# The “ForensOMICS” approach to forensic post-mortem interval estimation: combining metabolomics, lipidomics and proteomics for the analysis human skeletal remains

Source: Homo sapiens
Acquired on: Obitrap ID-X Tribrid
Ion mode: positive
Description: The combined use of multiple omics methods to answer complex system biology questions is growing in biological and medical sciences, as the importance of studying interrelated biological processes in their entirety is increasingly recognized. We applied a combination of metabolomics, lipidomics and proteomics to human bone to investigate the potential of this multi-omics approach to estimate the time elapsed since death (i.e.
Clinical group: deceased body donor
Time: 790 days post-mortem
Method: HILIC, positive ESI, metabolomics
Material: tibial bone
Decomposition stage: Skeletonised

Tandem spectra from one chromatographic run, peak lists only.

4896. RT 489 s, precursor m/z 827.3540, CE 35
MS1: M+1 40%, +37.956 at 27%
{"peakList": [[136.075, 100], [532.239, 74], [223.107, 22], [499.180, 20], [457.207, 19], [429.213, 18], [197.128, 14], [475.217, 12], [667.304, 11], [336.119, 11], [193.096, 10], [251.102, 10], [119.049, 10], [300.828, 9], [227.020, 9], [221.091, 8], [471.188, 8], [177.953, 7]]}

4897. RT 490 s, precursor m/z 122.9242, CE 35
{"peakList": [[92.989, 100], [58.555, 99], [69.412, 95], [96.713, 87], [55.561, 84], [90.834, 81], [90.648, 78]]}

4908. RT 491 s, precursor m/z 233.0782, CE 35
{"peakList": [[208.969, 100], [219.175, 97], [75.068, 94], [60.038, 89], [147.989, 88]]}

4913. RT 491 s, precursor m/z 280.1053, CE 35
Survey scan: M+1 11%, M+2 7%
{"peakList": [[220.060, 100], [219.057, 72], [280.109, 60], [132.885, 44], [91.928, 43], [66.007, 43], [90.105, 40]]}

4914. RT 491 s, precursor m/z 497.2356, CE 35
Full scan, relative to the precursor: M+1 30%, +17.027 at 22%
{"peakList": [[497.235, 100], [94.970, 5], [101.939, 5], [389.674, 5], [408.493, 5], [119.883, 5], [178.009, 5], [166.105, 5], [173.096, 5], [70.065, 5], [410.134, 5]]}

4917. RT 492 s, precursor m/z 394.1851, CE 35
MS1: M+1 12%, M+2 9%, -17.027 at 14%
{"peakList": [[394.185, 100], [195.122, 18], [258.970, 14], [299.672, 12], [170.207, 12], [89.060, 12], [338.251, 11], [204.894, 11]]}

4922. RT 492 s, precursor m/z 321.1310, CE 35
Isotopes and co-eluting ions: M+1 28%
{"peakList": [[321.131, 100], [183.139, 22], [200.157, 20], [235.249, 20]]}

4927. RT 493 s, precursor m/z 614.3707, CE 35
{"peakList": [[155.081, 100], [89.059, 97], [343.196, 79], [286.175, 78], [611.724, 77], [527.892, 71], [244.204, 65], [185.885, 65], [362.273, 64], [112.038, 61]]}

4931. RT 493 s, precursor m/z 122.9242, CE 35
{"peakList": [[94.315, 100], [108.335, 99], [62.804, 98], [51.388, 97], [54.130, 92], [51.771, 88], [88.413, 85], [56.204, 84], [58.222, 84], [57.169, 83]]}

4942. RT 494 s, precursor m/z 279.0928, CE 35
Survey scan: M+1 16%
{"peakList": [[220.060, 100], [219.056, 47], [103.102, 32], [128.863, 31], [269.874, 29], [102.857, 27]]}

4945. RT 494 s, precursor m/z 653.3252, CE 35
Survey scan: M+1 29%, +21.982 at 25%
{"peakList": [[254.113, 100], [382.172, 76], [325.149, 75], [353.182, 60], [183.076, 54], [89.059, 52], [155.081, 50], [244.128, 40], [329.180, 38], [410.201, 37], [226.118, 36], [454.784, 36], [185.011, 35], [272.159, 34], [155.195, 34], [270.782, 32], [127.086, 31], [519.590, 30]]}

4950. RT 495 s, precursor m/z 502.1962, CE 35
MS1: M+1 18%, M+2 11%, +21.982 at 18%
{"peakList": [[70.065, 100], [296.123, 62], [351.165, 18], [126.938, 16], [389.785, 16], [304.132, 16], [69.979, 15], [199.764, 14], [86.015, 14], [76.972, 14]]}

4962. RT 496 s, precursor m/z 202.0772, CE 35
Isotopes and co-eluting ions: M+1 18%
{"peakList": [[202.077, 100], [70.065, 11], [102.091, 7], [74.077, 4], [82.112, 3], [62.935, 3], [195.769, 3], [86.096, 3], [174.975, 3], [172.139, 3], [57.003, 3]]}

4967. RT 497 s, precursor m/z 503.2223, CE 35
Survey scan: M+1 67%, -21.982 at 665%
{"peakList": [[503.222, 100], [290.110, 7], [458.201, 5], [208.105, 4], [283.274, 4], [472.187, 4], [382.371, 4], [73.078, 3], [230.789, 3]]}

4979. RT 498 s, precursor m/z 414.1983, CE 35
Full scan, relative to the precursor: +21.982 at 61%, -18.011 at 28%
{"peakList": [[70.065, 100], [89.059, 61], [271.154, 48], [238.274, 35], [83.056, 32]]}

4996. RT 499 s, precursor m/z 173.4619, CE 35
{"peakList": [[173.459, 100], [91.858, 37], [139.593, 37], [55.432, 36], [135.581, 34], [67.291, 34], [108.403, 33], [78.627, 33], [51.964, 33], [95.762, 30]]}

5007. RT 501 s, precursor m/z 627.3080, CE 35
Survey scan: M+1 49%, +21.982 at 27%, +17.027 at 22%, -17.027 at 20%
{"peakList": [[339.166, 100], [410.203, 90], [282.144, 63], [244.128, 35], [183.076, 31], [155.081, 22], [517.718, 22], [254.150, 21], [591.347, 21], [456.474, 19], [77.016, 18], [203.004, 17], [91.890, 17], [443.116, 17], [276.768, 17]]}

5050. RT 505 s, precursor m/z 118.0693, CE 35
{"peakList": [[58.065, 100], [59.073, 32]]}

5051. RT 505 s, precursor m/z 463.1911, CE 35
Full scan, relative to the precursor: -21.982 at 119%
{"peakList": [[463.190, 100], [361.147, 5], [265.126, 5], [322.148, 4], [418.169, 3], [249.948, 2], [184.235, 2], [303.752, 2], [404.380, 1], [150.911, 1], [97.979, 1]]}

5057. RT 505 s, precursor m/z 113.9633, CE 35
{"peakList": [[59.118, 100], [61.476, 85], [50.637, 81], [65.838, 79], [52.498, 78], [96.080, 73], [65.410, 73]]}

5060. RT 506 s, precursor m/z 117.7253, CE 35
{"peakList": [[58.065, 100], [59.073, 58]]}

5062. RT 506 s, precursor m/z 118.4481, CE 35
{"peakList": [[58.065, 100], [59.073, 66]]}

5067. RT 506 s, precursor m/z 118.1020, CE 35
{"peakList": [[58.065, 100], [59.073, 65]]}

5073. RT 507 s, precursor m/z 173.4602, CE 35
{"peakList": [[173.460, 100], [62.239, 34], [54.611, 32], [56.258, 31], [77.062, 31], [50.040, 29], [72.009, 28], [119.577, 28], [57.647, 28]]}

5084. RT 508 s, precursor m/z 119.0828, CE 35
{"peakList": [[59.068, 100], [58.065, 75], [60.076, 58], [59.073, 45]]}

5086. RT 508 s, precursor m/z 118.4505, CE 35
{"peakList": [[58.065, 100], [59.073, 45]]}

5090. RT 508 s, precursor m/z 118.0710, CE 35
{"peakList": [[58.065, 100], [59.073, 36]]}

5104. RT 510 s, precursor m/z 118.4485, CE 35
{"peakList": [[58.065, 100], [59.073, 62]]}

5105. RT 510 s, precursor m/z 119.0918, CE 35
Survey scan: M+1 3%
{"peakList": [[119.089, 100], [59.068, 37], [58.065, 28], [60.076, 24], [59.073, 15]]}

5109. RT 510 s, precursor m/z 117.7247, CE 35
{"peakList": [[58.065, 100], [59.073, 64], [72.080, 10]]}

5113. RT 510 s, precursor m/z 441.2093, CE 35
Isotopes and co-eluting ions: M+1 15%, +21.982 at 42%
{"peakList": [[70.065, 100], [188.103, 63], [296.123, 52], [231.847, 42], [143.164, 41], [121.105, 40], [93.024, 40], [152.892, 39], [95.991, 34]]}

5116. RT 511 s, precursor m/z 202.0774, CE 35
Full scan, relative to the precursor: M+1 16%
{"peakList": [[202.077, 100], [144.101, 10], [125.081, 3]]}

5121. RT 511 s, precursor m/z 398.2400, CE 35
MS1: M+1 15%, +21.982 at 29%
{"peakList": [[70.065, 100], [183.149, 58], [171.076, 58], [398.242, 56], [279.909, 45], [167.944, 45], [155.945, 39], [239.217, 38]]}

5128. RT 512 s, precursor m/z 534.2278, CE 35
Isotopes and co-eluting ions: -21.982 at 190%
{"peakList": [[534.228, 100], [418.170, 7], [361.148, 5], [336.164, 5], [512.277, 5], [398.826, 4], [281.735, 4], [369.891, 4], [111.031, 4], [73.905, 4], [148.145, 4]]}

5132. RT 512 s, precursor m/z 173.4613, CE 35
{"peakList": [[139.827, 100], [162.192, 95], [166.879, 90], [155.884, 89], [93.942, 88], [74.075, 81], [52.960, 79]]}

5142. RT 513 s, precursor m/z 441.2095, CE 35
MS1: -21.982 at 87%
{"peakList": [[70.946, 100], [76.100, 97], [182.899, 92], [121.921, 92], [166.091, 90], [91.859, 87]]}

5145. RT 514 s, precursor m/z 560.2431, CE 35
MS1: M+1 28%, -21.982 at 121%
{"peakList": [[560.242, 100], [418.169, 7], [362.180, 5], [361.147, 5], [199.071, 3], [270.107, 2], [542.230, 2], [369.178, 2], [177.831, 1], [533.604, 1], [552.373, 1], [128.883, 1], [93.101, 1], [206.214, 1], [176.119, 1], [84.089, 1]]}

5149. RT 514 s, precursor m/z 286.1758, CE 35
{"peakList": [[70.065, 100], [286.176, 73], [258.045, 62], [138.150, 59], [277.191, 55], [117.839, 54], [281.228, 54], [148.863, 52], [90.094, 50], [113.145, 48], [151.075, 45]]}

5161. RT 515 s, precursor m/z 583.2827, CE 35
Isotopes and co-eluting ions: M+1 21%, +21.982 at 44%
{"peakList": [[424.182, 100], [296.123, 84], [367.161, 72], [495.219, 64], [268.129, 22], [566.253, 16], [339.166, 11], [285.154, 10], [226.118, 9], [169.097, 8], [477.256, 7], [221.100, 6], [415.435, 6], [330.363, 6], [134.923, 6], [216.165, 5], [181.060, 5], [350.190, 5]]}

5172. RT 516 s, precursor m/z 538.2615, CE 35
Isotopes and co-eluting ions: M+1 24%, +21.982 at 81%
{"peakList": [[296.123, 100], [367.161, 98], [424.183, 52], [285.156, 42], [188.103, 19], [174.881, 18], [133.086, 17], [340.198, 17], [86.060, 17], [142.050, 16], [431.238, 16], [86.088, 16], [197.091, 16], [312.290, 16], [164.141, 14], [131.091, 14]]}

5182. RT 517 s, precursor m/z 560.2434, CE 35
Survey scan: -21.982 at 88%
{"peakList": [[560.243, 100], [361.148, 7], [362.179, 6], [270.107, 5], [284.042, 4], [359.935, 4], [542.232, 4], [418.169, 3], [542.154, 3], [119.110, 3]]}

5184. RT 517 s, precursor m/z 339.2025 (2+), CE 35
{"peakList": [[173.461, 100], [339.202, 90], [242.149, 41], [129.102, 37], [169.133, 27], [307.257, 10], [292.860, 9], [148.589, 9], [528.750, 9], [119.121, 9], [194.318, 9], [109.890, 9], [166.416, 8], [267.065, 8], [152.793, 8], [257.038, 8], [86.837, 8], [359.857, 8]]}

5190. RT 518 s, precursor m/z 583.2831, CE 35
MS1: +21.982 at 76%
{"peakList": [[424.183, 100], [296.124, 97], [495.219, 83], [367.161, 74], [428.664, 19], [538.270, 18], [403.323, 18], [271.236, 15]]}

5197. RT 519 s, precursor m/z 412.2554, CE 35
{"peakList": [[87.044, 100], [143.089, 43], [382.806, 39], [129.102, 38], [381.959, 36], [111.030, 35], [139.911, 34], [397.748, 33], [397.787, 32], [207.878, 32], [67.959, 31]]}

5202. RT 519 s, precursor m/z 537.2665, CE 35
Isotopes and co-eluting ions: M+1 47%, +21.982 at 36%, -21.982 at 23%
{"peakList": [[339.202, 100], [296.123, 91], [537.264, 69], [519.255, 55], [282.278, 53], [242.149, 49], [268.129, 49], [466.192, 42], [181.060, 42], [390.961, 37]]}

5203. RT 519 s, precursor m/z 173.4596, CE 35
{"peakList": [[173.463, 100], [66.362, 33], [68.911, 31], [66.360, 29]]}

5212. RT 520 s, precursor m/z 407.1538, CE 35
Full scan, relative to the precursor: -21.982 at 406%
{"peakList": [[407.154, 100], [336.116, 50], [239.063, 12], [395.997, 6], [84.070, 5], [85.040, 5], [101.924, 5]]}

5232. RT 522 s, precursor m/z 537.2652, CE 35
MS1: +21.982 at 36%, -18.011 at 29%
{"peakList": [[282.278, 100], [334.413, 76], [451.104, 69], [537.265, 68], [95.982, 59]]}

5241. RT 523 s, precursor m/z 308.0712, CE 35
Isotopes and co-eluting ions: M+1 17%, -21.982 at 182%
{"peakList": [[308.071, 100], [170.018, 79], [104.992, 58], [62.982, 13], [185.058, 12], [301.054, 12], [243.991, 12], [268.953, 11], [160.798, 10]]}

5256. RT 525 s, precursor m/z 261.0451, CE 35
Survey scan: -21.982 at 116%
{"peakList": [[261.045, 100], [173.462, 40], [86.096, 12], [157.505, 11], [58.196, 10], [89.455, 8]]}

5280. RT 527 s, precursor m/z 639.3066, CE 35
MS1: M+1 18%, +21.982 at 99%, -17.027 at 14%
{"peakList": [[436.182, 100], [379.161, 98], [454.194, 77], [621.299, 50], [169.097, 40], [551.244, 38], [622.285, 33], [427.098, 32], [186.124, 31], [181.097, 31], [152.846, 30], [98.040, 30], [496.064, 29], [242.019, 29], [288.328, 28], [284.052, 26]]}

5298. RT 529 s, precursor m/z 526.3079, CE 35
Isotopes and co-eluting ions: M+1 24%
{"peakList": [[526.308, 100], [327.200, 15], [197.128, 10], [282.144, 8], [506.058, 8], [133.906, 8], [133.829, 7], [139.169, 7], [174.137, 7]]}

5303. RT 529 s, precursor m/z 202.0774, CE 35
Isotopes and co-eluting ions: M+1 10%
{"peakList": [[202.077, 100], [166.115, 3], [101.075, 3], [177.990, 3], [94.938, 3], [88.990, 3]]}

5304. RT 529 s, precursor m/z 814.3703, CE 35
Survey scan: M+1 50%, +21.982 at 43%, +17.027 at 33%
{"peakList": [[424.182, 100], [296.123, 83], [367.161, 80], [571.249, 49], [642.286, 47], [133.085, 29], [270.114, 27], [525.440, 25], [756.203, 24], [699.307, 23], [355.682, 22], [287.868, 20], [175.209, 18], [184.930, 17], [114.021, 16], [102.887, 14], [115.133, 14], [110.945, 13]]}

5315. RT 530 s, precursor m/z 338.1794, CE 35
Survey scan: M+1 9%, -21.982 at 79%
{"peakList": [[338.179, 100], [173.463, 36], [173.454, 14], [98.697, 7], [264.230, 7], [105.640, 6], [60.616, 6], [73.919, 6], [103.658, 6], [153.226, 6], [62.780, 6], [120.392, 6], [69.314, 6]]}

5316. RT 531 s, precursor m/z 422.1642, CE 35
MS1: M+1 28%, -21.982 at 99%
{"peakList": [[422.165, 100], [392.154, 17], [325.873, 15], [191.210, 14], [404.153, 14], [109.120, 13], [287.143, 13], [405.338, 12], [87.044, 12], [300.100, 12]]}

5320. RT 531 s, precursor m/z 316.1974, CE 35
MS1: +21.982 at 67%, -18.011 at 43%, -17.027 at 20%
{"peakList": [[72.081, 100], [129.065, 82], [228.134, 72], [157.097, 63], [86.096, 53], [226.917, 38], [200.102, 37], [225.179, 36], [292.902, 36], [91.077, 34], [115.086, 34], [193.238, 33]]}

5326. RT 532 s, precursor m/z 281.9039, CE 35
{"peakList": [[90.976, 100], [192.089, 56], [203.776, 51]]}

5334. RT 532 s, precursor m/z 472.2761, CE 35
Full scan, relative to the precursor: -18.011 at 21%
{"peakList": [[143.117, 100], [240.134, 98], [171.076, 96], [70.065, 93], [472.273, 74], [116.070, 71], [324.748, 65], [349.057, 65], [105.981, 62], [188.874, 60], [277.092, 59], [417.344, 59], [91.981, 57], [68.016, 56], [403.731, 55]]}

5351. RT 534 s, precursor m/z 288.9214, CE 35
{"peakList": [[90.976, 100], [171.137, 47], [57.070, 27], [220.933, 22]]}

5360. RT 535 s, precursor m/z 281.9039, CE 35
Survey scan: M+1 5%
{"peakList": [[150.077, 100], [90.976, 78], [180.794, 11], [240.016, 9]]}

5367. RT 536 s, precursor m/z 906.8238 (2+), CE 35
{"peakList": [[226.951, 100], [430.913, 49], [362.926, 38], [498.900, 27], [158.964, 25], [566.886, 21], [634.873, 10], [702.861, 7], [294.938, 7], [770.847, 5], [838.833, 4]]}

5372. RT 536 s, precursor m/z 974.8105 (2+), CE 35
{"peakList": [[226.951, 100], [430.913, 53], [362.926, 39], [566.887, 27], [158.964, 23], [498.900, 22], [634.874, 15], [173.458, 13], [702.861, 12], [770.848, 9], [294.938, 7], [838.833, 5], [906.819, 5]]}

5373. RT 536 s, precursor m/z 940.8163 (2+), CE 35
{"peakList": [[226.951, 100], [430.914, 45], [362.926, 33], [158.964, 25], [702.863, 21], [173.464, 18], [566.888, 16], [770.850, 16], [498.901, 13], [634.876, 13], [173.454, 12], [838.836, 12], [906.823, 10], [1042.801, 8], [974.808, 5], [294.937, 4]]}

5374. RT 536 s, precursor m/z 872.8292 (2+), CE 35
{"peakList": [[226.951, 100], [430.913, 44], [362.926, 33], [173.461, 29], [158.964, 28], [702.863, 18], [566.888, 16], [770.849, 13], [498.901, 12], [634.875, 12], [838.836, 10], [906.823, 9], [974.811, 5], [294.938, 4]]}

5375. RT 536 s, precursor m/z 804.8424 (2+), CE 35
{"peakList": [[226.951, 100], [362.926, 39], [430.914, 32], [158.964, 29], [566.888, 18], [702.865, 12], [770.848, 11], [498.902, 9], [634.875, 9], [838.836, 7], [147.356, 6], [294.939, 5], [906.825, 5]]}

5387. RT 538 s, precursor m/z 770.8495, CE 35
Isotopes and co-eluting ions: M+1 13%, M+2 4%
{"peakList": [[226.951, 100], [362.926, 48], [158.964, 41], [430.913, 41], [90.976, 26], [294.938, 6], [498.900, 4]]}

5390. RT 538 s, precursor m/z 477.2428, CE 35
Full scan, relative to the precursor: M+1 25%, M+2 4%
{"peakList": [[477.242, 100], [376.195, 38], [433.216, 21], [334.147, 5], [319.173, 4], [277.127, 4], [378.175, 3], [276.131, 2], [220.105, 2], [250.265, 2], [466.112, 2], [267.740, 2], [207.953, 2], [78.024, 2], [176.040, 2], [214.924, 2], [272.824, 2], [84.930, 2]]}

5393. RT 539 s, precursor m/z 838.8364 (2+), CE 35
{"peakList": [[226.951, 100], [430.913, 57], [362.926, 38], [158.964, 23], [498.900, 18], [566.886, 18], [634.874, 7], [294.938, 6], [173.464, 5], [702.861, 5], [770.847, 4]]}

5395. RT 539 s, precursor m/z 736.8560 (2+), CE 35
{"peakList": [[226.951, 100], [362.926, 37], [158.963, 33], [430.913, 27], [498.901, 15], [566.886, 12], [634.874, 9], [702.865, 8], [173.460, 6], [668.284, 5], [668.789, 4]]}

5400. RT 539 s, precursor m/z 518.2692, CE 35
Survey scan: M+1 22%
{"peakList": [[518.269, 100], [473.247, 8], [176.139, 5], [409.735, 5], [238.849, 5], [365.053, 5], [111.056, 5], [196.765, 5], [219.109, 5], [318.072, 5], [97.086, 4]]}

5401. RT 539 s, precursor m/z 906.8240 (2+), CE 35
{"peakList": [[226.951, 100], [430.913, 54], [362.926, 41], [498.900, 24], [158.964, 23], [566.886, 22], [634.874, 10], [702.861, 6], [294.938, 5]]}

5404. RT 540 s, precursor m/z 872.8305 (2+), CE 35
{"peakList": [[226.951, 100], [430.914, 44], [362.926, 39], [158.964, 26], [173.456, 25], [702.862, 18], [566.889, 15], [634.876, 14], [838.836, 14], [498.901, 13], [770.852, 12], [173.466, 8], [906.826, 8], [294.938, 6]]}

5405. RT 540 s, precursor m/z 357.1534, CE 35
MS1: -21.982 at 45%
{"peakList": [[357.153, 100], [90.976, 21], [321.256, 14], [220.934, 11], [71.015, 10]]}
